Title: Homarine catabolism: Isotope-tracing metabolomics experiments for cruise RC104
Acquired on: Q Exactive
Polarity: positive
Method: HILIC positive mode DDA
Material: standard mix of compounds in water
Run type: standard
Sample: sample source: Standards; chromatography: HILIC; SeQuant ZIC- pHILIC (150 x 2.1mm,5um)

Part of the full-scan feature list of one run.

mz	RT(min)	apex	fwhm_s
325.1136	7.24	2.1e4	27
141.1134	7.24	1.7e4	107
127.0971	7.24	1.6e4	20
142.0532	7.24	1.5e4	7
131.0816	7.24	1.5e4	18
147.9836	7.24	1.2e4	35
143.6559	7.24	9.6e3	10
342.1909	7.24	9.2e3	17
95.0496	7.26	1.9e4	26
117.1137	7.26	1.1e4	20
258.1563	7.26	1.0e4	18
127.0989	7.28	3.2e4	6
271.0164	7.28	2.6e4	35
157.0285	7.28	1.2e4	20
247.0414	7.28	9.6e3	11
215.2230	7.28	9.5e3	24
230.1359	7.28	9.4e3	9
365.2044	7.31	2.7e4	19
120.0658	7.31	2.4e4	28
133.0634	7.31	1.8e4	18
158.9861	7.31	1.7e4	64
141.0659	7.31	1.5e4	39
82.0657	7.31	8.7e3	31
310.0553	7.33	1.8e4	8
88.1126	7.33	1.7e4	75
474.0800	7.33	1.6e4	8
417.1333	7.33	1.4e4	12
266.9900	7.33	1.3e4	36
207.0283	7.33	1.2e4	27
247.0055	7.33	9.6e3	16
93.0219	7.33	7.9e3	11
245.1165	7.34	3.4e4	21
183.4199	7.34	3.1e4	22
184.7107	7.34	2.8e4	16
168.0993	7.34	2.5e4	18
165.0134	7.34	1.8e4	37
230.1214	7.34	1.7e4	7
202.1550	7.34	1.6e4	18
333.9995	7.34	1.6e4	22
432.0784	7.34	1.5e4	23
196.0804	7.34	1.2e4	32
180.1019	7.34	1.2e4	8
239.1424	7.34	1.1e4	17
95.0860	7.34	1.1e4	26
99.0921	7.34	1.1e4	48
110.0464	7.34	1.0e4	12
287.1634	7.36	3.2e4	17
265.0702	7.36	3.0e4	17
306.0260	7.36	2.3e4	37
329.2797	7.36	2.1e4	24
243.0176	7.36	1.6e4	29
142.1227	7.36	1.3e4	22
68.0250	7.36	1.3e4	15
188.0917	7.36	1.3e4	19
83.1008	7.36	1.3e4	11
90.1112	7.36	7.5e3	9
330.0592	7.38	2.4e4	21
173.0113	7.38	2.0e4	15
230.1187	7.38	1.8e4	16
158.0812	7.38	1.8e4	72
223.0965	7.38	1.5e4	20
182.1178	7.38	1.2e4	8
253.1379	7.38	1.1e4	15
153.0506	7.38	9.8e3	30
349.0913	7.40	3.5e4	20
268.0665	7.40	2.9e4	42
291.0231	7.40	2.8e4	24
126.9394	7.40	2.6e4	19
127.0502	7.40	1.4e4	9
412.1781	7.40	1.4e4	13
216.0964	7.40	1.3e4	8
247.0723	7.40	1.3e4	15
242.2225	7.40	1.1e4	42
208.0415	7.42	3.4e4	20
373.0355	7.42	2.9e4	31
272.1637	7.42	2.4e4	16
114.0552	7.42	1.8e4	18
127.2059	7.42	1.7e4	19
83.0211	7.42	1.5e4	16
215.0891	7.42	1.2e4	20
174.1126	7.42	1.1e4	8
420.2714	7.42	8.8e3	17
348.0572	7.44	2.0e4	19
316.1335	7.44	1.8e4	18
65.0267	7.44	1.8e4	19
190.2108	7.44	1.4e4	35
184.0177	7.44	1.3e4	19
76.0763	7.44	1.1e4	24
156.1496	7.46	1.4e4	57
320.1498	7.46	1.4e4	21
313.1280	7.46	1.2e4	10
193.1336	7.46	1.1e4	9
82.0657	7.46	9.6e3	10
222.0049	7.48	2.6e4	47
133.0635	7.48	1.9e4	45
291.0497	7.48	1.8e4	25
217.0888	7.48	1.6e4	33
148.0393	7.48	1.5e4	39
179.6248	7.48	1.4e4	10
131.0816	7.48	1.3e4	19
284.0440	7.51	1.9e4	29
73.5324	7.51	1.8e4	15
251.0124	7.51	1.7e4	55
129.1024	7.51	1.5e4	12
389.2109	7.51	1.4e4	12
215.2231	7.51	8.8e3	8
197.1286	7.53	1.8e4	21
275.0908	7.53	1.6e4	10
89.0715	7.53	1.4e4	21
163.9810	7.55	2.5e4	9
226.1801	7.55	1.5e4	14
212.0740	7.55	1.4e4	30
270.1482	7.55	1.4e4	27
291.0800	7.55	1.1e4	17
371.3266	7.55	1.0e4	13
413.0283	7.55	1.0e4	15
225.0720	7.57	2.5e4	41
172.0969	7.57	1.6e4	20
304.9921	7.57	1.4e4	6
235.0803	7.57	1.3e4	10
144.1383	7.57	1.1e4	10
160.9941	7.59	2.5e4	9
292.0459	7.59	1.8e4	31
94.0530	7.59	1.6e4	29
288.2894	7.59	8.3e3	9
289.1756	7.59	8.2e3	9
167.0372	7.61	3.1e4	14
354.9859	7.61	1.7e4	19
71.0692	7.61	1.6e4	41
154.0863	7.61	1.2e4	17
365.1918	7.61	1.2e4	12
101.0795	7.61	1.2e4	6
170.1288	7.61	8.7e3	9
168.9848	7.63	3.4e4	24
117.0548	7.63	2.1e4	18
249.0219	7.63	2.0e4	28
112.0998	7.63	1.6e4	93
168.0325	7.63	1.5e4	20
355.3680	7.63	1.3e4	9
99.0921	7.63	1.2e4	17
208.0250	7.65	2.2e4	37
197.1286	7.65	1.3e4	7
184.1808	7.67	1.9e4	42
186.9952	7.67	1.9e4	22
396.3946	7.67	1.8e4	29
148.9576	7.67	1.3e4	10
109.0764	7.67	1.1e4	17
536.1652	7.67	1.1e4	9
115.0949	7.67	9.1e3	14
114.1046	7.67	8.9e3	10
265.0520	7.70	2.2e4	22
207.0283	7.70	2.2e4	30
99.0557	7.70	2.1e4	47
103.0870	7.70	1.9e4	152
104.9682	7.70	1.9e4	14
166.0499	7.70	1.8e4	71
176.1435	7.70	1.4e4	8
207.0306	7.70	1.4e4	9
177.0546	7.70	1.2e4	11
103.0393	7.70	1.1e4	26
291.0507	7.70	9.3e3	8
101.0601	7.72	2.8e4	19
108.9269	7.72	2.1e4	20
112.0509	7.72	1.8e4	20
166.9801	7.72	1.8e4	28
304.2480	7.72	1.3e4	8
125.0711	7.72	1.1e4	64
215.0889	7.74	2.0e4	29
223.0966	7.74	1.9e4	9
134.0071	7.74	1.8e4	19
143.9789	7.74	1.6e4	17
243.2067	7.74	1.6e4	10
141.1386	7.74	1.4e4	47
111.0668	7.74	1.2e4	29
141.9632	7.76	3.6e4	18
270.9650	7.76	2.9e4	18
184.0454	7.76	2.8e4	27
90.9165	7.76	2.6e4	15
264.0178	7.76	2.4e4	28
180.1091	7.76	2.2e4	29
179.2283	7.76	2.1e4	10
106.0528	7.78	3.2e4	14
145.9945	7.78	3.1e4	20
318.1546	7.78	2.6e4	25
178.7819	7.78	2.0e4	18
357.0018	7.78	1.7e4	10
242.2224	7.78	1.6e4	13
139.9879	7.78	1.6e4	41
84.0814	7.78	1.5e4	57
134.0965	7.78	1.1e4	22
180.9780	7.80	2.0e4	14
158.9861	7.80	1.9e4	18
250.0507	7.80	1.8e4	23
178.9709	7.80	1.5e4	13
224.1646	7.80	1.2e4	9
211.1076	7.82	3.6e4	69
144.9275	7.82	2.1e4	24
179.0378	7.82	1.8e4	13
178.9728	7.82	1.6e4	9
65.0267	7.82	1.6e4	14
